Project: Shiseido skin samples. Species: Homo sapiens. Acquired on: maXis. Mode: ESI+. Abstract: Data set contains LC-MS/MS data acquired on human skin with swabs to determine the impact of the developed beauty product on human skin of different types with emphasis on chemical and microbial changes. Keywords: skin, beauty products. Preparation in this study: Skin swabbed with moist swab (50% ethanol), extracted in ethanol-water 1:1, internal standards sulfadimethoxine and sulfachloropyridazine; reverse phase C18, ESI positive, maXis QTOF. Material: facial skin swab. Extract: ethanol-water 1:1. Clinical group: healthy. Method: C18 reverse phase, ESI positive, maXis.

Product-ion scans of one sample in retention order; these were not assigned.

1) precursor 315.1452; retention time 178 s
x <- c(111.047, 124.088, 149.058, 150.072, 162.063, 163.071, 167.023, 177.088, 196.082, 204.189, 211.026, 211.144, 213.055, 213.089, 219.098, 221.144, 222.067, 234.954, 237.008, 245.013, 246.901, 249.106, 252.086, 253.137, 273.122, 277.092, 282.184, 283.912, 292.890, 293.137, 296.105, 297.116, 298.018, 298.995, 310.062, 312.917)
i <- c(37, 39, 34, 67, 11, 48, 30, 29, 64, 61, 29, 25, 40, 29, 31, 59, 35, 18, 44, 45, 11, 40, 40, 70, 68, 38, 31, 39, 40, 100, 54, 53, 28, 9, 29, 22)

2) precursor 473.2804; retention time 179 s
x <- c(89.055, 91.078, 103.073, 103.127, 107.064, 131.074, 133.085, 134.088, 147.102, 148.105, 149.029, 175.090, 177.112, 191.127, 222.145, 235.153, 243.124, 249.073, 249.092, 253.109, 266.165, 283.165, 285.103, 291.101, 297.191, 310.687, 311.138, 337.143, 348.093, 359.855, 371.220, 385.249, 413.142, 447.172, 462.503, 471.180)
i <- c(19, 8, 70, 7, 7, 7, 94, 9, 100, 7, 7, 7, 67, 43, 10, 12, 6, 9, 8, 8, 7, 8, 7, 7, 9, 9, 6, 6, 7, 6, 8, 8, 8, 6, 6, 6)

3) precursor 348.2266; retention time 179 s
x <- c(92.057, 121.098, 131.047, 133.086, 137.057, 159.059, 164.956, 177.012, 183.136, 184.001, 190.105, 201.050, 229.143, 230.146, 230.186, 257.025, 258.929, 261.115, 270.136, 282.091, 287.093, 290.101, 290.937, 292.893, 295.229, 296.138, 299.053, 313.205, 314.937, 326.147, 327.088, 327.920, 329.124, 329.883, 338.381, 344.081)
i <- c(11, 7, 9, 6, 8, 11, 12, 10, 9, 6, 7, 7, 100, 23, 8, 11, 7, 6, 5, 11, 6, 10, 7, 10, 12, 5, 6, 8, 7, 18, 7, 8, 10, 13, 9, 7)

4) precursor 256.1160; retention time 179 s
x <- c(149.054, 168.068, 185.014, 191.062, 207.051, 208.106, 213.930, 215.058, 222.068, 228.917, 229.083, 233.075, 240.106, 245.991)
i <- c(58, 70, 55, 72, 85, 51, 55, 48, 37, 13, 53, 53, 100, 13)

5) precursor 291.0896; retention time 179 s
x <- c(98.976, 111.138, 133.064, 151.086, 158.993, 159.166, 163.074, 175.074, 182.054, 183.102, 198.086, 201.003, 203.122, 210.069, 217.013, 219.099, 222.072, 232.048, 235.036, 246.084, 247.045, 247.131, 251.907, 252.080, 265.065, 267.053, 267.106, 273.081, 277.106, 279.051, 279.757, 280.865, 281.116, 282.093, 283.088, 284.071)
i <- c(100, 16, 22, 39, 21, 17, 46, 23, 23, 27, 36, 38, 20, 77, 29, 25, 8, 25, 21, 35, 33, 11, 40, 37, 11, 13, 12, 36, 23, 21, 8, 32, 27, 96, 39, 72)

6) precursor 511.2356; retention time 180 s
x <- c(95.005, 175.073, 181.050, 182.046, 183.049, 199.059, 217.091, 219.099, 231.101, 242.089, 259.097, 265.131, 267.152, 268.155, 290.028, 298.914, 306.874, 328.087, 343.092, 382.159, 416.832, 448.291, 451.245, 451.493, 452.256, 455.160, 463.023, 475.162, 480.470, 495.135, 495.872, 496.289, 498.500, 498.595, 507.494, 509.255)
i <- c(8, 12, 100, 14, 10, 11, 12, 30, 14, 10, 11, 11, 35, 17, 12, 8, 8, 12, 14, 13, 11, 10, 10, 10, 8, 10, 8, 8, 10, 13, 14, 8, 15, 8, 68, 87)

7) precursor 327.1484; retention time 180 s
x <- c(123.081, 130.998, 137.057, 140.047, 153.094, 156.858, 158.997, 165.092, 181.077, 187.054, 189.086, 206.031, 209.066, 211.098, 215.056, 237.127, 245.162, 250.190, 254.866, 267.091, 273.880, 281.115, 282.115, 283.130, 284.087, 291.092, 291.154, 295.128, 301.130, 308.159, 311.132, 311.169, 313.021, 313.056, 325.156, 325.212)
i <- c(22, 25, 100, 31, 21, 29, 27, 24, 43, 18, 51, 19, 33, 24, 27, 22, 19, 24, 25, 30, 12, 19, 28, 18, 22, 33, 28, 12, 60, 7, 22, 20, 22, 5, 29, 21)

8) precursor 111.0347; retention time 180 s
x <- c(79.018, 87.001, 88.022, 89.963, 91.023, 92.984, 96.010, 97.023, 98.957, 99.010, 100.029, 102.031, 109.035)
i <- c(49, 31, 100, 6, 23, 20, 5, 25, 16, 45, 27, 24, 21)

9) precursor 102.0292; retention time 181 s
x <- c(84.957, 99.528)
i <- c(100, 9)

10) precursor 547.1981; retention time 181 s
x <- c(94.073, 110.036, 147.109, 181.050, 201.117, 219.096, 242.148, 242.251, 249.093, 265.152, 266.066, 267.180, 275.093, 282.177, 303.085, 333.674, 335.053, 358.087, 365.126, 379.020, 424.737, 456.859, 465.879, 466.881, 484.018, 492.853, 526.500, 526.754, 527.015, 529.753, 532.350, 544.201, 544.309, 545.157, 545.187, 545.256)
i <- c(77, 54, 49, 51, 56, 42, 52, 25, 48, 39, 76, 34, 56, 71, 70, 35, 44, 80, 60, 36, 68, 44, 27, 49, 27, 53, 74, 70, 88, 100, 37, 43, 35, 58, 42, 49)

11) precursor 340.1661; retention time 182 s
x <- c(89.060, 144.107, 154.053, 161.059, 165.089, 173.073, 175.122, 182.051, 195.025, 210.110, 231.077, 237.030, 237.843, 240.078, 243.033, 244.093, 248.114, 258.221, 259.051, 267.088, 269.921, 278.047, 297.064, 297.099, 299.084, 302.195, 304.349, 309.166, 312.087, 313.095, 318.140, 338.103, 338.162)
i <- c(80, 33, 58, 49, 44, 37, 36, 48, 36, 48, 99, 30, 25, 32, 33, 44, 27, 16, 36, 100, 45, 40, 48, 58, 36, 34, 47, 16, 47, 38, 38, 23, 27)

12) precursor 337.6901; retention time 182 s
x <- c(134.087, 161.057, 177.008, 177.111, 183.083, 184.127, 186.050, 189.032, 209.016, 220.085, 227.020, 231.075, 240.083, 241.092, 248.934, 253.135, 254.926, 278.215, 286.865, 288.095, 289.120, 289.139, 297.096, 297.116, 306.181, 308.879, 309.196, 315.107, 315.153, 318.082, 329.191, 335.111)
i <- c(20, 15, 16, 23, 20, 19, 16, 15, 14, 13, 14, 22, 100, 20, 12, 11, 14, 13, 14, 38, 16, 17, 37, 25, 16, 12, 11, 36, 15, 18, 19, 11)
